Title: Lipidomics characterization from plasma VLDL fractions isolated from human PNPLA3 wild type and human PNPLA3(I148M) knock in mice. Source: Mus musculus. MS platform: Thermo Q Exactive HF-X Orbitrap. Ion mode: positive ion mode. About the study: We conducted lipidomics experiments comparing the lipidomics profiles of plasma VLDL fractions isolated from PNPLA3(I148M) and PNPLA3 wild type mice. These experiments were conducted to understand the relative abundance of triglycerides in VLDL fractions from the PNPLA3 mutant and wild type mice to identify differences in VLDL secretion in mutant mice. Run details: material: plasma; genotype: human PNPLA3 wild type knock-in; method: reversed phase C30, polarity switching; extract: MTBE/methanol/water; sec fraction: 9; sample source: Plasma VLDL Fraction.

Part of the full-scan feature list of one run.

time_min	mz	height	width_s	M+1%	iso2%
12.62	239.080	1.2e5	26	-	-
12.62	215.220	1.0e5	16	-	-
12.64	328.254	2.9e5	199	-	-
12.64	235.130	2.2e5	237	-	-
12.64	746.675	1.3e5	19	-	-
12.64	233.154	1.3e5	44	-	-
12.64	214.090	1.0e5	14	-	-
12.65	291.254	1.3e5	21	-	-
12.65	208.133	1.1e5	14	-	-
12.65	466.375	1.1e5	8	-	-
12.65	235.191	1.1e5	13	-	-
12.67	307.031	1.1e5	17	-	-
12.68	306.272	2.4e5	346	-	-
12.68	405.126	1.2e5	21	-	-
12.68	776.574	1.1e5	15	-	-
12.68	229.105	1.0e5	13	-	-
12.70	295.188	2.1e5	326	-	-
12.70	478.482	1.3e5	9	-	-
12.70	249.146	1.1e5	14	-	-
12.70	205.075	9.9e4	16	-	-
12.71	227.100	1.2e5	6	-	-
12.71	272.185	1.2e5	12	-	-
12.73	255.106	4.0e5	41	-	-
12.74	283.224	1.9e5	403	-	-
12.74	257.172	1.7e5	318	-	-
12.76	341.266	2.4e5	237	-	-
12.76	343.045	1.6e5	45	-	-
12.76	231.159	1.5e5	44	-	-
12.76	251.223	1.2e5	15	-	-
12.77	246.120	1.0e5	14	-	-
12.79	651.567	2.5e5	21	45	-
12.79	309.167	9.9e4	19	-	-
12.80	313.117	1.2e5	4	-	-
12.82	219.145	2.1e5	280	-	-
12.82	279.181	1.6e5	239	-	-
12.82	503.494	1.1e5	7	-	-
12.82	240.171	1.0e5	20	-	-
12.83	265.166	1.6e5	287	-	-
12.83	780.552	1.6e5	9	-	-
12.83	577.513	1.3e5	27	-	-
12.85	453.398	1.3e5	39	-	-
12.85	373.183	1.0e5	10	-	-
12.86	207.085	1.6e5	44	-	-
12.86	251.125	1.4e5	50	-	-
12.86	679.636	1.3e5	24	-	-
12.86	295.213	1.2e5	16	-	-
12.86	340.332	1.1e5	25	-	-
12.86	215.220	1.1e5	8	-	-
12.88	240.190	1.2e5	37	-	-
12.88	240.153	1.1e5	16	-	-
12.89	345.047	1.6e5	42	-	-
12.89	385.292	1.3e5	46	-	-
12.89	365.193	1.1e5	17	-	-
12.90	833.570	3.1e5	19	50	-
12.90	255.181	2.3e5	293	-	-
12.90	216.146	1.6e5	66	-	-
12.90	683.490	1.6e5	12	-	-
12.90	607.392	1.2e5	9	-	-
12.90	405.125	1.1e5	13	-	-
12.90	211.144	1.1e5	12	-	-
12.90	429.319	1.1e5	26	-	-
12.92	687.443	3.3e5	25	-	-
12.92	838.594	2.4e5	24	-	-
12.92	666.464	1.8e5	22	-	-
12.92	452.358	1.3e5	11	-	-
12.92	432.238	1.1e5	29	-	-
12.93	701.410	3.1e5	20	40	-
12.93	293.172	1.5e5	312	-	-
12.93	331.209	1.2e5	26	-	-
12.93	230.175	9.9e4	7	-	-
12.95	792.543	2.8e5	19	-	-
12.95	750.525	1.5e5	17	-	-
12.95	248.124	1.5e5	183	-	-
12.95	605.599	1.2e5	31	-	-
12.95	327.202	1.1e5	12	-	-
12.95	564.536	1.1e5	12	-	-
12.96	736.507	4.2e5	18	50	-
12.96	399.308	3.1e5	46	-	-
12.96	722.528	2.1e5	19	-	-
12.96	699.640	1.9e5	16	72	-
12.96	210.179	1.6e5	236	-	-
12.96	765.539	1.4e5	15	-	-
12.98	733.507	2.6e5	25	-	-
12.98	252.145	1.6e5	52	-	-
12.98	257.161	1.6e5	49	-	-
12.98	506.513	1.2e5	42	-	-
12.98	215.175	1.0e5	12	-	-
12.99	213.171	1.6e5	43	-	-
12.99	240.181	1.3e5	41	-	-
12.99	207.149	1.2e5	8	-	-
12.99	227.101	1.1e5	11	-	-
12.99	295.249	1.1e5	36	-	-
13.01	749.523	2.8e5	19	-	-
13.01	356.285	1.3e5	43	-	-
13.01	487.360	1.1e5	9	-	-
13.02	269.161	1.5e5	44	-	-
13.02	294.939	1.4e5	40	-	-
13.04	819.554	1.8e5	22	77	-
13.04	302.233	1.3e5	7	-	-
13.04	214.050	1.0e5	5	-	-
13.05	629.503	1.3e5	7	-	-
13.07	393.338	1.5e5	7	-	-
13.07	245.172	1.4e5	40	-	-
13.07	293.197	1.0e5	4	-	-
13.08	201.123	9.9e4	7	-	-
13.10	719.650	1.6e5	49	-	-
13.10	220.935	1.0e5	15	-	-
13.11	638.608	3.3e5	7	-	-
13.11	776.547	2.8e5	18	-	-
13.11	777.552	2.3e5	18	-	-
13.11	201.160	1.6e5	316	-	-
13.11	313.162	1.2e5	44	-	-
13.12	721.508	3.0e5	27	-	-
13.12	415.303	2.3e5	40	-	-
13.12	793.545	1.9e5	18	-	-
13.12	249.171	1.9e5	46	-	-
13.12	327.178	1.8e5	34	-	-
13.12	258.156	1.7e5	66	-	-
13.12	283.187	1.6e5	46	-	-
13.12	224.150	1.5e5	47	-	-
13.12	256.191	1.3e5	47	-	-
13.12	226.099	1.3e5	41	-	-
13.12	267.193	1.2e5	18	-	-
13.12	353.193	1.1e5	3	-	-
13.14	722.589	3.4e5	3	-	-
13.14	770.691	3.2e5	13	-	-
13.14	323.145	1.8e5	113	-	-
13.15	466.404	3.2e5	38	-	-
13.15	814.717	2.0e5	3	-	-
13.15	557.446	1.8e5	50	-	-
13.15	214.180	1.6e5	56	-	-
13.15	255.145	1.4e5	46	-	-
13.17	785.686	2.7e5	10	-	-
13.17	305.029	2.2e5	23	-	-
13.17	341.193	2.1e5	499	-	-
13.17	311.182	1.9e5	87	-	-
13.17	308.243	1.6e5	58	-	-
13.18	761.688	3.5e5	6	-	-
13.18	1152.401	3.4e5	5	-	-
13.18	717.614	2.2e5	34	-	-
13.18	271.227	2.0e5	76	-	-
13.18	338.217	1.7e5	112	-	-
13.18	421.352	1.6e5	24	-	-
13.18	706.594	1.6e5	10	-	-
13.18	256.227	1.5e5	6	-	-
13.18	246.121	1.4e5	27	-	-
13.20	224.915	3.7e5	16	-	-
13.20	1141.408	3.4e5	4	-	-
13.20	911.573	3.0e5	10	-	-
13.20	297.122	1.9e5	180	-	-
13.20	266.147	1.6e5	11	-	-
13.21	797.650	3.4e5	7	-	-
13.21	725.689	3.3e5	13	-	-
13.21	708.495	2.7e5	11	-	-
13.21	416.797	2.3e5	10	-	-
13.21	751.635	1.8e5	10	-	-
13.21	1021.850	1.6e5	9	-	-
13.21	365.192	1.4e5	24	-	-
13.23	327.177	3.0e5	3	-	-
13.23	891.652	2.7e5	4	-	-
13.23	859.761	2.4e5	13	-	-
13.23	454.313	2.4e5	10	-	-
13.23	745.692	2.3e5	10	-	-
13.23	223.070	2.2e5	15	-	-
13.23	665.599	2.1e5	17	-	-
13.23	740.577	2.0e5	16	-	-
13.23	211.093	1.9e5	226	-	-
13.23	343.154	1.9e5	315	-	-
13.23	381.149	1.6e5	15	-	-
13.23	679.635	1.6e5	70	-	-
13.23	204.124	1.1e5	7	-	-
13.24	265.091	2.0e5	18	-	-
13.25	743.676	3.4e5	11	-	-
13.25	786.684	3.1e5	18	-	-
13.25	306.031	2.0e5	72	-	-
13.25	211.169	1.2e5	15	-	-
13.27	759.672	4.0e5	12	-	-
13.27	760.666	3.1e5	26	-	-
13.27	266.173	2.2e5	75	-	-
13.27	749.526	2.1e5	8	-	-
13.27	313.162	2.0e5	7	-	-
13.27	814.716	1.9e5	17	83	-
13.27	313.198	1.9e5	401	-	-
13.27	727.465	1.8e5	9	-	-
13.27	255.075	1.6e5	20	-	-
13.27	268.102	1.3e5	30	-	-
13.27	279.157	1.3e5	71	-	-
13.28	705.639	3.7e5	36	-	-
13.28	802.499	2.2e5	10	-	-
13.28	339.177	2.1e5	60	-	-
13.28	739.704	2.0e5	7	-	-
13.28	536.524	1.2e5	6	-	-
13.28	307.031	1.1e5	18	-	-
13.30	202.144	2.5e5	808	-	-
13.31	713.655	2.4e5	13	-	-
13.31	293.172	1.6e5	12	-	-
13.31	392.288	1.3e5	15	-	-
13.31	343.224	1.1e5	11	-	-
13.31	271.176	1.1e5	6	-	-
13.34	735.638	2.4e5	12	-	-
13.34	281.172	1.5e5	75	-	-
13.34	230.175	1.1e5	8	-	-
13.36	536.613	1.6e5	7	-	-
13.36	323.219	1.3e5	25	-	-
13.36	293.209	1.3e5	8	-	-
13.36	217.120	1.1e5	12	-	-
13.36	261.196	1.1e5	10	-	-
13.37	344.047	1.7e5	65	-	-
13.37	228.117	1.3e5	148	-	-
13.37	714.658	1.1e5	10	-	-
13.37	414.270	1.0e5	7	-	-
13.39	277.069	2.5e5	16	-	-
13.39	226.012	2.3e5	11	-	-
13.39	246.243	1.5e5	104	-	-
13.39	564.536	1.3e5	33	-	-
13.39	429.319	1.3e5	11	-	-
13.39	309.167	1.1e5	43	-	-
13.40	1074.307	1.7e5	4	-	-
13.40	1073.309	1.4e5	4	-	-
13.40	381.340	1.3e5	30	-	-
13.40	209.165	1.2e5	5	-	-
13.40	222.135	1.1e5	9	-	-
13.40	320.036	1.1e5	7	-	-
13.40	496.385	1.1e5	12	-	-
13.42	682.541	2.2e5	5	-	-
13.45	307.249	1.3e5	9	-	-
13.45	585.477	1.3e5	47	-	-
13.46	665.599	1.3e5	21	-	-
13.46	291.254	1.2e5	19	-	-
13.48	732.547	1.7e5	127	-	-
13.48	302.305	1.5e5	89	-	-
13.48	331.209	1.0e5	4	-	-
13.49	219.086	1.2e5	8	-	-
13.49	339.373	1.2e5	23	-	-
13.49	285.298	1.0e5	43	-	-
13.51	733.549	2.8e5	8	-	-
13.51	668.618	2.4e5	17	-	-
13.51	293.197	1.2e5	12	-	-
13.51	568.567	1.2e5	12	-	-
13.51	551.241	1.1e5	47	-	-
13.51	345.047	1.0e5	52	-	-
13.52	710.561	2.8e5	7	-	-
13.52	452.358	1.3e5	76	-	-
13.52	381.149	1.0e5	13	-	-
13.55	767.629	1.0e5	5	-	-
13.55	578.570	1.0e5	7	-	-
13.57	214.180	1.3e5	28	-	-
13.57	251.125	1.3e5	70	-	-
13.58	277.202	1.2e5	13	-	-
13.58	265.177	1.0e5	11	-	-
13.58	224.912	1.0e5	7	-	-
13.58	740.700	1.0e5	7	-	-
13.60	226.099	1.4e5	52	-	-
13.60	343.224	1.1e5	18	-	-
13.61	781.638	2.1e5	13	-	-
13.61	315.122	1.9e5	67	-	-
13.61	329.029	1.7e5	87	-	-
13.61	608.609	1.2e5	4	-	-
13.61	520.333	1.1e5	8	-	-
13.62	335.219	1.1e5	44	-	-
13.62	801.495	1.1e5	5	-	-
13.64	356.285	1.3e5	74	-	-
13.64	356.909	1.2e5	12	-	-
13.64	746.676	1.2e5	5	-	-
13.64	216.159	1.1e5	19	-	-
13.65	780.635	2.9e5	16	-	-
13.65	339.214	1.3e5	84	-	-
13.67	238.166	9.9e4	5	-	-
13.70	256.087	1.3e5	22	-	-
13.70	365.192	1.1e5	9	-	-
13.70	295.224	1.1e5	23	-	-
13.71	243.019	1.1e5	8	-	-
13.71	263.187	1.1e5	17	-	-
13.73	536.613	4.1e5	6	43	-
13.73	330.031	1.8e5	139	-	-
13.73	218.108	1.5e5	43	-	-
13.73	353.193	1.3e5	11	-	-
13.73	208.133	1.2e5	35	-	-
13.73	546.285	1.1e5	49	-	-
13.74	494.476	1.6e5	244	-	-
13.74	704.522	1.4e5	12	-	-
13.74	283.187	1.3e5	71	-	-
13.74	267.193	1.2e5	25	-	-
13.74	430.364	1.2e5	39	-	-
13.74	270.156	1.1e5	19	-	-
13.74	772.586	1.1e5	7	-	-
13.76	291.254	1.1e5	11	-	-
13.77	255.075	1.4e5	64	-	-
13.77	219.086	1.2e5	41	-	-
13.77	340.332	1.2e5	14	-	-
13.77	321.264	1.1e5	5	-	-
13.77	475.463	1.1e5	14	-	-
13.79	746.676	9.9e4	11	-	-
13.80	731.688	2.1e5	20	-	-
13.80	215.175	1.2e5	71	-	-
13.82	271.176	1.2e5	30	-	-
13.82	307.031	1.1e5	8	-	-
13.82	319.224	1.0e5	6	-	-
13.85	294.939	1.3e5	23	-	-
13.86	392.288	1.3e5	20	-	-
13.88	730.685	3.6e5	17	-	-
13.88	801.720	1.9e5	17	-	-
13.88	658.541	1.6e5	5	-	-
13.88	287.146	1.4e5	45	-	-
13.88	429.319	1.2e5	22	-	-
13.88	378.321	1.1e5	15	-	-
13.88	295.213	1.1e5	4	-	-
13.88	293.197	1.0e5	35	-	-
13.89	666.585	2.4e5	13	-	-
13.89	541.451	1.6e5	84	-	-
13.90	693.687	4.1e5	13	46	-
13.90	364.305	1.1e5	17	-	-
13.90	567.492	1.1e5	9	-	-
13.92	716.671	1.8e5	15	-	-
13.92	737.644	1.5e5	15	-	-
13.92	213.171	1.3e5	79	-	-
13.92	240.171	1.0e5	26	-	-
13.94	307.031	1.1e5	6	-	-
13.95	356.909	1.1e5	12	-	-
13.95	211.169	1.1e5	9	-	-
13.97	220.935	1.2e5	37	-	-
13.97	294.939	1.0e5	6	-	-
14.01	275.277	1.1e5	24	-	-
14.02	262.113	1.9e5	322	-	-
14.02	604.551	1.4e5	16	-	-
14.02	331.209	1.2e5	38	-	-
14.02	564.536	1.2e5	9	-	-
14.02	691.599	1.2e5	11	-	-
14.02	254.169	1.1e5	8	-	-
14.05	343.045	1.4e5	155	-	-
14.05	266.147	1.3e5	54	-	-
14.05	738.588	1.0e5	8	-	-
14.05	278.160	1.0e5	12	-	-
14.07	321.264	1.0e5	26	-	-
14.08	518.515	1.7e5	25	-	-
14.08	381.340	1.3e5	37	-	-
14.08	212.176	1.1e5	14	-	-
14.08	354.285	1.1e5	11	-	-
14.10	393.338	2.4e5	12	-	-
14.10	353.193	9.9e4	12	-	-
14.11	248.045	1.0e5	8	-	-
14.13	414.270	1.2e5	26	-	-
14.14	275.124	2.1e5	74	-	-
14.14	226.012	1.5e5	22	-	-
14.14	256.191	1.2e5	22	-	-
14.14	268.102	1.1e5	22	-	-
14.16	201.123	1.0e5	4	-	-
14.17	429.319	1.3e5	20	-	-
14.17	430.364	1.2e5	26	-	-
14.17	263.187	1.2e5	11	-	-
14.17	270.156	1.2e5	28	-	-
14.17	372.280	1.0e5	10	-	-
14.19	241.070	1.3e5	15	-	-
14.19	271.176	1.2e5	19	-	-
14.19	365.192	1.1e5	4	-	-
14.20	256.087	1.4e5	26	-	-
14.20	576.557	1.3e5	22	-	-
14.20	294.228	1.1e5	73	-	-
14.20	339.373	1.1e5	24	-	-
14.20	294.939	1.0e5	16	-	-
14.22	343.224	1.1e5	25	-	-
14.22	340.332	1.1e5	27	-	-
14.22	327.202	1.0e5	22	-	-
14.23	240.181	1.3e5	69	-	-
14.25	323.219	1.3e5	51	-	-
14.25	295.224	1.3e5	66	-	-
14.25	339.051	1.2e5	6	-	-
14.28	226.099	1.2e5	12	-	-
14.28	204.124	1.1e5	31	-	-
14.29	634.541	2.4e5	7	-	-
14.31	258.156	1.4e5	73	-	-
14.31	496.385	1.3e5	14	-	-
14.31	536.505	1.2e5	12	-	-
14.31	267.193	1.1e5	31	-	-
14.31	309.167	1.1e5	9	-	-
14.31	210.098	1.0e5	6	-	-
14.32	537.395	3.6e5	7	30	-
14.32	532.440	2.2e5	8	-	-
14.32	414.270	1.5e5	9	-	-
14.32	222.135	1.2e5	68	-	-
14.32	503.493	1.2e5	66	-	-
14.34	216.146	1.3e5	70	-	-
14.34	476.307	1.2e5	18	-	-
14.34	305.029	1.2e5	70	-	-
14.34	393.336	1.1e5	7	-	-
14.35	790.589	1.6e5	79	-	-
14.35	405.125	1.4e5	57	-	-
14.35	515.413	1.3e5	5	-	-
14.35	307.188	1.1e5	14	-	-
14.37	293.270	1.3e5	74	-	-
14.37	337.198	1.0e5	8	-	-
14.37	378.321	1.0e5	7	-	-
14.37	307.031	9.9e4	7	-	-
14.38	207.085	1.6e5	69	-	-
14.38	356.909	1.1e5	23	-	-
14.38	424.451	1.1e5	7	-	-
14.40	276.107	1.8e5	77	-	-
14.40	293.172	1.5e5	147	-	-
14.41	559.518	2.6e5	9	-	-
14.41	512.301	1.1e5	11	-	-
